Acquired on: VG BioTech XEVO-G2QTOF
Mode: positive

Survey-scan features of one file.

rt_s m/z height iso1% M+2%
273 549.213 7.4e2 - -
273 407.293 5.6e2 - -
273 1180.061 9.5e2 - -
273 147.117 5.6e2 - -
273 1178.551 1.7e3 100 -
273 583.228 1.4e3 - -
273 549.221 7.6e2 28 -
273 589.279 5.5e2 - -
273 401.160 6.7e2 44 -
274 755.343 9.4e2 - -
274 1229.027 7.0e2 - -
274 994.480 6.0e2 58 -
274 1244.536 5.8e2 - -
274 577.291 6.1e2 - -
274 753.321 5.6e2 - -
274 1225.520 1.0e3 - -
274 893.366 8.3e2 77 -
274 936.434 7.2e2 - -
274 957.874 6.2e2 - -
274 1144.549 1.3e3 - -
274 1250.553 1.2e3 - -
274 280.638 6.2e2 - -
274 1224.507 1.7e3 75 38
274 1238.043 1.6e3 - -
274 1230.573 6.1e2 - -
274 1250.517 5.6e2 - -
274 610.287 1.6e3 - -
274 1251.557 6.8e2 - -
274 957.938 6.8e2 - -
275 294.635 1.2e3 41 -
275 957.393 1.1e3 - -
275 625.228 1.1e3 - -
275 1291.506 8.8e2 - -
275 285.629 8.5e2 - -
275 935.923 8.2e2 74 34
275 420.185 7.6e2 - -
275 956.971 6.9e2 - -
275 810.348 1.6e3 45 24
275 1228.557 1.5e3 - -
275 1226.538 9.8e2 36 -
275 925.390 7.4e2 - -
275 935.935 6.5e2 - -
275 957.898 1.4e3 38 -
275 440.190 1.0e3 - -
275 1238.542 8.5e2 - -
275 339.107 6.0e2 - -
275 1250.558 1.8e3 - -
275 958.389 7.9e2 - -
275 1145.573 6.4e2 - -
275 167.071 9.0e2 - -
275 1227.537 9.0e2 152 -
275 401.162 6.1e2 - -
275 583.221 1.6e3 - -
275 575.289 1.4e3 - -
275 1290.495 1.3e3 - -
275 1225.524 9.8e2 - -
275 549.215 9.8e2 - -
275 1142.533 9.0e2 - -
275 810.356 1.2e3 - -
275 1143.523 5.4e2 - -
275 1238.530 6.7e2 - -
275 754.336 5.7e2 - -
276 1046.494 8.0e2 59 -
276 1230.046 8.4e2 49 -
276 754.324 5.7e2 - -
276 1229.518 9.2e2 - -
276 1274.496 6.5e2 65 -
276 618.285 5.7e2 - -
276 1208.507 9.3e2 90 65
276 1145.539 8.4e2 - -
276 1229.564 1.2e3 - -
276 617.789 1.3e3 - -
276 1176.461 1.1e3 - -
276 287.139 8.6e2 - -
276 1213.023 8.2e2 - -
276 575.286 6.4e2 - -
276 612.309 5.8e2 - -
276 1220.038 1.5e3 156 -
276 295.643 8.2e2 - -
276 1211.532 8.1e2 218 -
276 1210.547 7.1e2 - -
276 291.178 6.8e2 - -
276 1138.503 6.8e2 - -
276 919.922 6.3e2 - -
276 1002.478 5.6e2 - -
276 1144.562 5.6e2 - -
276 1128.547 1.1e3 - -
276 1208.519 1.1e3 - -
276 1275.539 5.9e2 - -
276 628.307 5.9e2 - -
276 1200.571 5.7e2 - -
276 594.280 1.1e3 - -
276 1214.034 6.5e2 - -
276 1127.541 5.9e2 - -
277 1221.546 1.6e3 - -
277 1176.478 1.6e3 55 -
277 1248.601 1.0e3 - -
277 1274.512 7.2e2 - -
277 1126.568 8.0e2 - -
277 1110.520 7.6e2 - -
277 1130.564 6.5e2 - -
277 609.237 8.8e2 - -
277 575.276 5.9e2 - -
277 430.205 5.8e2 - -
277 911.928 5.8e2 135 -
277 287.638 5.7e2 - -
277 291.181 5.7e2 - -
277 1220.567 1.3e3 88 -
277 1138.491 6.9e2 68 35
277 623.273 6.7e2 - -
277 1125.486 6.0e2 - -
277 1030.505 1.9e3 59 25
277 1214.055 1.1e3 34 -
277 287.135 8.6e2 - -
277 295.643 7.8e2 46 -
277 125.059 7.1e2 - -
277 920.431 7.0e2 75 -
277 1250.557 6.6e2 47 -
277 1209.526 6.0e2 - -
277 1129.572 1.0e3 - -
277 1126.548 8.9e2 - -
277 283.170 1.2e3 - -
277 448.215 6.0e2 - -
277 627.283 1.3e3 - -
277 1358.651 5.6e2 - -
277 277.632 1.9e3 48 -
277 1221.546 8.4e2 50 -
277 217.122 7.4e2 - -
277 125.096 7.2e2 - -
277 1129.534 6.4e2 61 -
277 993.501 5.6e2 106 -
278 1234.585 1.1e3 - -
278 405.190 9.9e2 - -
278 612.296 1.9e3 - -
278 1176.494 8.3e2 - -
278 623.265 6.6e2 - -
278 609.795 1.3e3 - -
278 287.140 1.0e3 - -
278 485.253 7.2e2 - -
278 467.245 7.1e2 - -
278 754.329 1.5e3 - -
278 454.192 8.9e2 - -
278 272.641 8.4e2 - -
278 451.247 7.6e2 - -
278 268.628 7.6e2 - -
278 1075.557 6.7e2 - -
278 415.224 5.7e2 - -
278 1080.498 5.5e2 - -
278 574.292 8.8e2 - -
278 265.159 8.8e2 - -
278 577.311 8.2e2 - -
278 433.237 7.7e2 - -
278 1219.591 6.6e2 - -
278 1199.578 5.7e2 - -
278 1197.563 1.2e3 58 -
278 1110.546 7.0e2 - -
278 1090.025 1.9e3 106 -
278 754.338 1.1e3 40 -
278 1097.512 8.1e2 - -
278 1385.666 6.3e2 43 -
279 1129.553 9.1e2 - -
279 1128.569 1.1e3 - -
279 485.260 7.4e2 - -
279 1197.535 6.9e2 - -
279 636.289 6.9e2 - -
279 1089.531 1.9e3 - -
279 1231.548 1.1e3 - -
279 1097.541 6.0e2 84 69
279 534.808 9.2e2 83 -
279 1097.523 8.0e2 98 -
279 1076.514 7.1e2 - -
279 1072.517 6.5e2 - -
279 587.368 9.6e2 - -
279 578.300 7.7e2 - -
279 596.310 7.1e2 - -
279 434.232 5.6e2 - -
279 1230.661 1.1e3 - -
279 467.248 8.6e2 - -
279 1098.524 7.9e2 - -
279 554.260 7.7e2 - -
279 624.376 6.1e2 - -
279 1064.490 1.9e3 63 52
279 587.359 1.6e3 - -
279 505.205 1.1e3 25 -
279 408.311 5.6e2 - -
279 330.251 1.0e3 - -
279 461.323 6.0e2 - -
279 1231.665 5.8e2 - -
280 949.488 6.0e2 - -
280 1065.507 1.4e3 - -
280 1064.511 1.0e3 - -
280 642.277 9.6e2 - -
280 606.374 1.2e3 24 -
280 569.346 9.6e2 43 -
280 119.086 7.8e2 - -
280 588.364 6.8e2 29 -
280 427.314 5.7e2 - -
280 444.320 1.3e3 - -
280 596.317 9.4e2 - -
280 389.285 9.3e2 - -
